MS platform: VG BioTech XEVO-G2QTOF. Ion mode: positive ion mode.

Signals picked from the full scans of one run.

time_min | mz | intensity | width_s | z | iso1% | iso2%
2.71 | 208.137 | 8.3e2 | 2 | - | - | -
2.71 | 485.115 | 6.6e2 | 0 | - | - | -
2.72 | 186.959 | 6.2e2 | 2 | - | - | -
2.72 | 485.123 | 5.0e2 | 1 | 1 | 49 | -
2.74 | 485.116 | 5.7e2 | 1 | - | - | -
2.74 | 186.956 | 7.9e2 | 1 | - | - | -
2.74 | 231.172 | 4.0e2 | 1 | - | - | -
2.78 | 245.095 | 1.0e3 | 1 | - | - | -
2.78 | 204.141 | 7.9e2 | 2 | - | - | -
2.78 | 169.977 | 7.1e2 | 5 | - | - | -
2.79 | 186.954 | 8.4e2 | 1 | - | - | -
2.79 | 263.105 | 4.7e2 | 2 | - | - | -
2.79 | 130.967 | 5.5e2 | 2 | - | - | -
2.80 | 394.156 | 8.4e2 | 1 | - | - | -
2.80 | 394.165 | 9.1e2 | 1 | 1 | 12 | -
2.80 | 169.974 | 4.0e2 | 1 | - | - | -
2.81 | 186.957 | 7.9e2 | 6 | 1 | 12 | -
2.81 | 128.952 | 6.3e2 | 3 | - | - | -
2.81 | 182.985 | 5.3e2 | 4 | - | - | -
2.83 | 192.065 | 5.4e2 | 2 | - | - | -
2.83 | 154.989 | 4.1e2 | 2 | - | - | -
2.83 | 118.066 | 4.4e2 | 2 | - | - | -
2.83 | 394.160 | 4.3e2 | 1 | - | - | -
2.84 | 170.060 | 7.1e2 | 2 | - | - | -
2.84 | 147.065 | 8.7e2 | 1 | - | - | -
2.84 | 237.087 | 4.8e2 | 2 | - | - | -
2.85 | 281.100 | 6.6e2 | 1 | - | - | -
2.85 | 160.094 | 4.4e2 | 2 | - | - | -
2.85 | 203.084 | 4.3e2 | 1 | - | - | -
2.86 | 147.063 | 6.9e2 | 1 | - | - | -
2.86 | 334.035 | 4.5e2 | 2 | - | - | -
2.86 | 281.096 | 6.5e2 | 0 | - | - | -
2.86 | 307.170 | 9.8e2 | 3 | - | - | -
2.87 | 180.048 | 5.0e2 | 1 | - | - | -
2.87 | 342.107 | 4.1e2 | 1 | - | - | -
2.89 | 186.958 | 5.3e2 | 2 | - | - | -
2.89 | 162.042 | 8.7e2 | 2 | - | - | -
2.89 | 137.023 | 8.3e2 | 3 | - | - | -
2.89 | 342.104 | 5.9e2 | 2 | - | - | -
2.90 | 155.034 | 9.5e2 | 3 | - | - | -
2.90 | 127.042 | 5.2e2 | 2 | - | - | -
2.90 | 177.055 | 1.1e3 | 2 | - | - | -
2.90 | 127.038 | 5.0e2 | 3 | - | - | -
2.91 | 162.040 | 5.4e2 | 1 | - | - | -
2.92 | 378.024 | 4.6e2 | 1 | - | - | -
2.92 | 164.077 | 4.6e2 | 1 | - | - | -
2.92 | 177.058 | 5.2e2 | 1 | - | - | -
2.92 | 172.077 | 4.0e2 | 1 | - | - | -
2.93 | 177.053 | 3.9e2 | 1 | - | - | -
2.93 | 379.042 | 7.3e2 | 1 | - | - | -
2.93 | 381.095 | 7.5e2 | 4 | - | - | -
2.93 | 279.133 | 4.4e2 | 1 | - | - | -
2.93 | 365.123 | 4.4e2 | 1 | - | - | -
2.94 | 396.054 | 6.4e2 | 2 | - | - | -
2.94 | 180.079 | 5.4e2 | 2 | - | - | -
2.94 | 379.048 | 5.5e2 | 2 | - | - | -
2.95 | 158.082 | 8.0e2 | 1 | - | - | -
2.95 | 379.047 | 5.4e2 | 1 | - | - | -
2.96 | 378.044 | 5.5e2 | 1 | - | - | -
2.96 | 205.100 | 4.9e2 | 1 | - | - | -
2.97 | 182.986 | 5.3e2 | 1 | - | - | -
2.98 | 186.956 | 8.4e2 | 3 | 1 | 12 | -
2.99 | 169.979 | 5.9e2 | 3 | - | - | -
2.99 | 186.958 | 8.7e2 | 4 | - | - | -
2.99 | 132.102 | 4.2e2 | 1 | - | - | -
2.99 | 128.952 | 6.2e2 | 3 | - | - | -
2.99 | 179.111 | 9.2e2 | 2 | - | - | -
3.00 | 169.977 | 5.9e2 | 1 | - | - | -
3.00 | 130.967 | 5.2e2 | 5 | - | - | -
3.01 | 179.109 | 5.4e2 | 1 | - | - | -
3.02 | 193.052 | 5.1e2 | 1 | - | - | -
3.03 | 128.950 | 4.5e2 | 2 | - | - | -
3.03 | 188.072 | 4.5e2 | 2 | - | - | -
3.03 | 341.137 | 8.6e2 | 1 | 1 | 25 | -
3.04 | 225.075 | 4.8e2 | 1 | - | - | -
3.04 | 263.142 | 4.0e2 | 1 | - | - | -
3.05 | 133.065 | 9.3e2 | 2 | - | - | -
3.05 | 175.038 | 6.6e2 | 1 | - | - | -
3.05 | 193.086 | 1.0e3 | 2 | - | - | -
3.05 | 208.069 | 9.6e2 | 2 | - | - | -
3.05 | 139.041 | 4.3e2 | 2 | - | - | -
3.06 | 225.075 | 5.5e2 | 1 | 1 | 23 | -
3.06 | 175.040 | 5.1e2 | 2 | - | - | -
3.07 | 415.162 | 7.8e2 | 1 | - | - | -
3.07 | 138.128 | 7.2e2 | 2 | - | - | -
3.07 | 185.122 | 5.5e2 | 3 | - | - | -
3.07 | 131.067 | 5.6e2 | 1 | - | - | -
3.07 | 190.051 | 5.7e2 | 2 | 1 | 20 | -
3.07 | 279.133 | 4.0e2 | 2 | - | - | -
3.07 | 114.092 | 3.8e2 | 2 | - | - | -
3.07 | 381.141 | 6.2e2 | 3 | - | - | -
3.08 | 278.170 | 4.3e2 | 2 | - | - | -
3.08 | 416.157 | 4.7e2 | 1 | - | - | -
3.08 | 162.037 | 4.0e2 | 1 | - | - | -
3.08 | 498.165 | 3.9e2 | 1 | - | - | -
3.09 | 422.024 | 8.0e2 | 2 | - | - | -
3.09 | 189.051 | 8.0e2 | 1 | - | - | -
3.09 | 381.146 | 3.9e2 | 0 | - | - | -
3.10 | 502.986 | 4.0e2 | 3 | - | - | -
3.10 | 131.071 | 1.0e3 | 2 | 1 | 5 | -
